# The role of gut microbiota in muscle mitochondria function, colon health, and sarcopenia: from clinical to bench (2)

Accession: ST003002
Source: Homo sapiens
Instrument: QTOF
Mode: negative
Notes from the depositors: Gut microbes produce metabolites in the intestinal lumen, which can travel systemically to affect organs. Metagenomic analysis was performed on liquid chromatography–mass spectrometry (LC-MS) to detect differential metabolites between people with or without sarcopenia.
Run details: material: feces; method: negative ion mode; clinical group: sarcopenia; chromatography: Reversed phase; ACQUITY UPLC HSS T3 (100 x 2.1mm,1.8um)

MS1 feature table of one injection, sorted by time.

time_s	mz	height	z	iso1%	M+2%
178	277.007	3.7e2	-	-	-
178	210.900	3.2e2	-	-	-
178	363.939	3.1e2	-	-	-
179	261.893	6.3e2	-	-	-
179	201.023	5.4e2	-	-	-
179	158.847	4.3e2	-	-	-
179	261.088	4.2e2	-	-	-
179	263.889	3.6e2	-	-	-
179	172.098	6.7e2	-	-	-
179	955.968	2.8e2	-	-	-
180	649.242	6.1e2	-	-	-
180	243.171	4.6e2	-	-	-
181	201.835	5.6e2	-	-	-
181	303.032	4.2e2	-	-	-
181	983.990	2.6e2	-	-	-
181	93.035	1.3e3	-	-	-
181	137.025	1.2e3	-	-	-
181	318.062	6.9e2	-	-	-
181	265.084	5.7e2	-	-	-
181	82.071	5.1e2	-	-	-
181	257.139	4.9e2	-	-	-
181	80.966	4.5e2	-	-	-
182	704.285	1.0e3	-	-	-
182	241.041	3.4e2	-	-	-
182	182.076	1.3e3	-	-	-
182	530.151	3.7e2	-	-	-
183	528.152	8.0e2	-	-	-
183	230.103	6.9e2	-	-	-
183	103.977	4.3e2	-	-	-
183	322.130	1.1e3	-	-	-
183	963.374	4.9e2	1	68	-
183	1042.337	4.8e2	1	65	-
184	115.077	1.1e3	-	-	-
184	555.170	9.3e2	1	32	-
184	1039.361	4.5e2	1	77	-
184	243.124	3.9e2	-	-	-
184	351.109	3.7e2	-	-	-
184	130.943	2.4e2	-	-	-
184	97.066	1.1e3	-	-	-
184	552.195	5.5e2	-	-	-
